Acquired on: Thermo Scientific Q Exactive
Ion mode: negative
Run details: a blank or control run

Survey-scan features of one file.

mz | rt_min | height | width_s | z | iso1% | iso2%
133.992 | 2.53 | 1.7e5 | 2 | - | - | -
93.001 | 2.53 | 1.6e5 | 3 | - | - | -
441.282 | 2.53 | 1.6e5 | 2 | - | - | -
173.118 | 2.53 | 1.5e5 | 3 | - | - | -
434.005 | 2.53 | 1.4e5 | 2 | - | - | -
169.123 | 2.53 | 1.0e5 | 5 | - | - | -
116.921 | 2.53 | 8.0e4 | 2 | - | - | -
151.043 | 2.53 | 7.4e4 | 13 | - | - | -
273.134 | 2.53 | 7.2e4 | 2 | - | - | -
327.057 | 2.54 | 1.7e5 | 6 | - | - | -
120.017 | 2.54 | 1.6e5 | 9 | - | - | -
191.057 | 2.54 | 9.9e4 | 9 | - | - | -
168.030 | 2.54 | 8.6e4 | 7 | - | - | -
234.098 | 2.54 | 7.5e4 | 9 | - | - | -
315.196 | 2.55 | 1.2e5 | 4 | - | - | -
80.012 | 2.55 | 9.8e4 | 7 | - | - | -
85.155 | 2.55 | 8.1e4 | 2 | - | - | -
108.124 | 2.55 | 1.1e5 | 2 | - | - | -
238.940 | 2.58 | 1.6e5 | 2 | - | - | -
104.458 | 2.58 | 1.5e5 | 5 | - | - | -
140.986 | 2.61 | 1.5e5 | 2 | - | - | -
100.856 | 2.62 | 1.5e5 | 6 | - | - | -
166.015 | 2.62 | 1.3e5 | 3 | - | - | -
77.934 | 2.63 | 1.5e5 | 3 | - | - | -
122.033 | 2.63 | 1.3e5 | 3 | - | - | -
91.022 | 2.64 | 1.6e5 | 3 | - | - | -
94.083 | 2.65 | 1.6e5 | 7 | - | - | -
238.943 | 2.65 | 1.5e5 | 4 | - | - | -
367.254 | 2.66 | 1.6e5 | 2 | - | - | -
150.002 | 2.66 | 1.3e5 | 2 | - | - | -
191.107 | 2.66 | 1.2e5 | 2 | - | - | -
243.053 | 2.68 | 1.4e5 | 2 | - | - | -
93.034 | 2.68 | 1.1e5 | 3 | - | - | -
775.629 | 2.69 | 1.4e5 | 2 | - | - | -
299.259 | 2.71 | 1.2e5 | 5 | - | - | -
173.082 | 2.71 | 7.1e4 | 3 | - | - | -
102.020 | 2.71 | 6.6e4 | 2 | - | - | -
385.179 | 2.72 | 1.7e5 | 2 | - | - | -
437.294 | 2.72 | 1.3e5 | 2 | - | - | -
333.228 | 2.72 | 1.6e5 | 3 | - | - | -
145.087 | 2.73 | 1.7e5 | 5 | - | - | -
116.921 | 2.73 | 8.0e4 | 4 | - | - | -
132.923 | 2.73 | 5.2e4 | 4 | - | - | -
411.270 | 2.73 | 1.7e5 | 4 | - | - | -
137.967 | 2.73 | 6.2e4 | 3 | - | - | -
122.976 | 2.73 | 5.7e4 | 5 | - | - | -
281.248 | 2.74 | 1.7e5 | 6 | - | - | -
141.020 | 2.74 | 1.7e5 | 3 | - | - | -
488.200 | 2.74 | 1.5e5 | 2 | - | - | -
345.191 | 2.74 | 1.4e5 | 1 | - | - | -
408.260 | 2.74 | 1.4e5 | 2 | - | - | -
586.514 | 2.74 | 8.4e4 | 2 | - | - | -
128.035 | 2.74 | 6.3e4 | 2 | - | - | -
130.095 | 2.74 | 5.1e4 | 4 | - | - | -
136.991 | 2.75 | 1.6e5 | 15 | - | - | -
217.011 | 2.75 | 1.4e5 | 4 | - | - | -
345.264 | 2.75 | 1.3e5 | 3 | - | - | -
492.318 | 2.75 | 1.2e5 | 4 | - | - | -
173.045 | 2.75 | 1.1e5 | 3 | - | - | -
217.181 | 2.75 | 1.6e5 | 2 | - | - | -
269.139 | 2.75 | 1.3e5 | 4 | - | - | -
112.972 | 2.75 | 7.8e4 | 4 | - | - | -
147.045 | 2.75 | 6.5e4 | 3 | - | - | -
206.942 | 2.75 | 5.0e4 | 2 | - | - | -
271.227 | 2.76 | 1.6e5 | 2 | - | - | -
191.108 | 2.76 | 1.5e5 | 9 | - | - | -
159.102 | 2.76 | 1.4e5 | 2 | - | - | -
84.951 | 2.76 | 1.1e5 | 2 | - | - | -
460.198 | 2.76 | 6.8e4 | 2 | - | - | -
387.275 | 2.76 | 5.9e4 | 2 | - | - | -
185.082 | 2.76 | 1.7e5 | 12 | - | - | -
141.092 | 2.76 | 1.6e5 | 5 | - | - | -
243.123 | 2.76 | 1.4e5 | 3 | - | - | -
162.112 | 2.76 | 1.4e5 | 3 | - | - | -
93.034 | 2.76 | 1.3e5 | 4 | - | - | -
266.078 | 2.76 | 1.3e5 | 3 | - | - | -
180.038 | 2.76 | 1.1e5 | 2 | - | - | -
127.040 | 2.77 | 1.4e5 | 2 | - | - | -
139.007 | 2.77 | 1.4e5 | 7 | - | - | -
78.919 | 2.77 | 1.4e5 | 3 | - | - | -
127.076 | 2.77 | 1.1e5 | 2 | - | - | -
124.040 | 2.77 | 4.5e4 | 3 | - | - | -
260.034 | 2.77 | 1.3e5 | 5 | - | - | -
270.207 | 2.77 | 1.1e5 | 3 | - | - | -
239.129 | 2.77 | 1.1e5 | 4 | - | - | -
287.063 | 2.77 | 4.8e4 | 3 | - | - | -
217.144 | 2.77 | 4.2e4 | 2 | - | - | -
469.312 | 2.78 | 1.4e5 | 4 | - | - | -
99.009 | 2.78 | 1.3e5 | 2 | - | - | -
437.268 | 2.78 | 9.2e4 | 4 | - | - | -
171.012 | 2.78 | 6.2e4 | 5 | - | - | -
116.043 | 2.78 | 5.1e4 | 3 | - | - | -
367.253 | 2.78 | 4.5e4 | 3 | - | - | -
80.012 | 2.78 | 1.7e5 | 13 | - | - | -
498.273 | 2.78 | 1.4e5 | 4 | - | - | -
222.098 | 2.78 | 4.5e4 | 3 | - | - | -
255.123 | 2.78 | 4.2e4 | 2 | - | - | -
449.311 | 2.79 | 1.3e5 | 5 | - | - | -
327.057 | 2.79 | 1.2e5 | 17 | - | - | -
414.287 | 2.79 | 9.9e4 | 4 | - | - | -
265.147 | 2.79 | 9.6e4 | 4 | - | - | -
227.129 | 2.79 | 9.5e4 | 7 | - | - | -
165.055 | 2.79 | 8.9e4 | 3 | - | - | -
112.004 | 2.79 | 8.8e4 | 3 | - | - | -
213.149 | 2.79 | 8.4e4 | 3 | - | - | -
149.024 | 2.79 | 7.9e4 | 1 | - | - | -
100.934 | 2.79 | 1.5e5 | 3 | - | - | -
191.057 | 2.79 | 1.4e5 | 11 | - | - | -
225.007 | 2.79 | 1.4e5 | 6 | - | - | -
121.014 | 2.79 | 1.3e5 | 49 | - | - | -
350.059 | 2.79 | 1.3e5 | 5 | - | - | -
99.045 | 2.79 | 1.2e5 | 10 | - | - | -
130.087 | 2.79 | 9.3e4 | 3 | - | - | -
301.060 | 2.79 | 8.7e4 | 3 | - | - | -
172.142 | 2.79 | 8.2e4 | 4 | - | - | -
111.947 | 2.79 | 7.6e4 | 2 | - | - | -
217.108 | 2.79 | 5.0e4 | 2 | - | - | -
228.205 | 2.79 | 4.8e4 | 2 | - | - | -
242.038 | 2.79 | 4.1e4 | 2 | - | - | -
114.020 | 2.80 | 1.7e5 | 386 | - | - | -
110.036 | 2.80 | 1.5e5 | 3 | - | - | -
206.163 | 2.80 | 1.2e5 | 3 | - | - | -
99.020 | 2.80 | 1.1e5 | 5 | - | - | -
122.036 | 2.80 | 1.0e5 | 2 | - | - | -
199.061 | 2.80 | 9.7e4 | 11 | - | - | -
178.072 | 2.80 | 8.3e4 | 2 | - | - | -
93.009 | 2.80 | 8.2e4 | 3 | - | - | -
487.289 | 2.80 | 7.7e4 | 5 | - | - | -
140.025 | 2.80 | 4.4e4 | 5 | - | - | -
74.024 | 2.80 | 4.4e4 | 2 | - | - | -
150.002 | 2.80 | 1.6e5 | 11 | - | - | -
95.952 | 2.80 | 1.4e5 | 10 | - | - | -
425.287 | 2.80 | 1.4e5 | 4 | - | - | -
94.030 | 2.80 | 1.1e5 | 24 | - | - | -
99.926 | 2.80 | 1.0e5 | 9 | - | - | -
297.154 | 2.80 | 9.3e4 | 12 | - | - | -
102.020 | 2.80 | 9.1e4 | 4 | - | - | -
166.051 | 2.80 | 9.0e4 | 8 | - | - | -
511.219 | 2.80 | 7.7e4 | 3 | - | - | -
136.040 | 2.80 | 7.6e4 | 2 | - | - | -
179.071 | 2.80 | 5.1e4 | 5 | - | - | -
245.103 | 2.81 | 1.5e5 | 6 | - | - | -
137.024 | 2.81 | 1.4e5 | 14 | - | - | -
137.987 | 2.81 | 1.2e5 | 5 | - | - | -
168.030 | 2.81 | 6.9e4 | 5 | - | - | -
227.005 | 2.81 | 6.7e4 | 2 | - | - | -
110.025 | 2.81 | 4.3e4 | 2 | - | - | -
201.077 | 2.81 | 1.4e5 | 9 | - | - | -
213.186 | 2.81 | 1.1e5 | 5 | - | - | -
347.037 | 2.81 | 1.1e5 | 2 | - | - | -
506.211 | 2.81 | 8.2e4 | 2 | - | - | -
201.149 | 2.81 | 8.1e4 | 5 | - | - | -
273.030 | 2.81 | 7.9e4 | 4 | - | - | -
396.348 | 2.81 | 7.7e4 | 3 | - | - | -
229.108 | 2.81 | 7.7e4 | 9 | - | - | -
371.281 | 2.81 | 7.7e4 | 2 | - | - | -
185.045 | 2.81 | 7.5e4 | 3 | - | - | -
116.025 | 2.81 | 6.8e4 | 2 | - | - | -
133.992 | 2.82 | 8.5e4 | 3 | - | - | -
117.004 | 2.82 | 8.4e4 | 3 | - | - | -
350.041 | 2.82 | 8.4e4 | 5 | - | - | -
255.098 | 2.82 | 8.1e4 | 2 | - | - | -
130.041 | 2.82 | 7.8e4 | 4 | - | - | -
213.113 | 2.82 | 7.4e4 | 6 | - | - | -
445.185 | 2.82 | 6.6e4 | 3 | - | - | -
192.078 | 2.82 | 1.6e5 | 6 | - | - | -
300.026 | 2.82 | 9.8e4 | 2 | - | - | -
114.926 | 2.82 | 8.3e4 | 6 | - | - | -
341.181 | 2.82 | 7.6e4 | 2 | - | - | -
346.259 | 2.82 | 7.2e4 | 4 | - | - | -
197.082 | 2.82 | 6.5e4 | 4 | - | - | -
301.023 | 2.82 | 6.4e4 | 3 | - | - | -
114.934 | 2.82 | 6.4e4 | 10 | - | - | -
183.066 | 2.82 | 6.3e4 | 6 | - | - | -
94.972 | 2.83 | 1.1e5 | 47 | - | - | -
226.029 | 2.83 | 9.5e4 | 6 | - | - | -
187.061 | 2.83 | 7.9e4 | 3 | - | - | -
139.051 | 2.83 | 6.9e4 | 6 | - | - | -
287.222 | 2.83 | 1.2e5 | 4 | - | - | -
155.108 | 2.83 | 6.2e4 | 6 | - | - | -
148.952 | 2.83 | 5.4e4 | 4 | - | - | -
144.066 | 2.84 | 9.9e4 | 2 | - | - | -
173.082 | 2.84 | 9.0e4 | 9 | - | - | -
435.295 | 2.84 | 8.6e4 | 2 | - | - | -
482.090 | 2.84 | 7.8e4 | 3 | - | - | -
496.238 | 2.84 | 6.3e4 | 3 | - | - | -
111.045 | 2.84 | 5.8e4 | 6 | - | - | -
197.093 | 2.84 | 5.7e4 | 3 | - | - | -
118.918 | 2.84 | 1.7e5 | 6 | - | - | -
141.020 | 2.84 | 1.6e5 | 9 | - | - | -
117.056 | 2.84 | 1.5e5 | 18 | - | - | -
171.066 | 2.84 | 1.2e5 | 9 | - | - | -
259.118 | 2.84 | 9.5e4 | 7 | - | - | -
253.040 | 2.84 | 7.5e4 | 2 | - | - | -
147.093 | 2.84 | 6.6e4 | 9 | - | - | -
127.015 | 2.84 | 5.4e4 | 10 | - | - | -
113.061 | 2.85 | 1.2e5 | 7 | - | - | -
361.165 | 2.85 | 1.2e5 | 3 | - | - | -
213.015 | 2.85 | 1.1e5 | 5 | - | - | -
219.106 | 2.85 | 1.1e5 | 2 | - | - | -
